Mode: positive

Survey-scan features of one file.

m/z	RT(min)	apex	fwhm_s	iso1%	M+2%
855.634	4.86	1.1e1	3	-	-
773.871	4.87	3.7e1	3	-	-
413.062	4.89	3.1e1	5	-	-
347.083	4.90	1.0e2	3	-	-
657.272	4.90	8.1e0	5	-	-
130.970	4.92	7.0e1	9	-	-
115.967	4.92	1.8e1	3	-	-
110.019	4.92	1.6e1	6	-	-
112.958	4.92	1.2e1	5	-	-
111.983	4.93	1.9e1	7	-	-
113.967	4.94	5.8e1	4	-	-
273.173	4.95	1.9e1	4	-	-
100.512	4.95	1.0e1	4	-	-
141.961	4.96	4.3e1	9	-	-
139.990	4.97	1.0e1	5	-	-
130.971	4.98	7.2e1	15	-	-
128.957	4.98	6.1e1	10	-	-
100.506	4.98	1.3e1	4	-	-
111.021	4.99	5.7e1	24	-	-
350.219	4.99	3.0e0	4	-	-
128.955	5.00	5.8e1	7	-	-
642.443	5.01	4.1e0	4	-	-
961.341	5.01	3.0e0	4	-	-
100.516	5.02	8.7e0	3	-	-
111.525	5.02	8.1e0	4	-	-
415.122	5.02	4.5e0	4	-	-
661.165	5.04	1.6e1	3	-	-
182.971	5.04	8.9e0	4	-	-
112.955	5.04	8.0e0	4	-	-
655.179	5.06	1.9e1	3	-	-
111.517	5.07	9.1e0	11	-	-
128.959	5.07	6.1e1	5	-	-
102.089	5.07	9.1e0	4	-	-
149.025	5.08	5.1e0	5	-	-
110.019	5.09	1.5e1	6	-	-
447.191	5.11	6.1e1	3	-	-
111.019	5.11	5.0e1	4	-	-
103.040	5.11	5.1e0	4	-	-
159.961	5.13	1.3e1	5	-	-
147.051	5.13	6.1e0	4	-	-
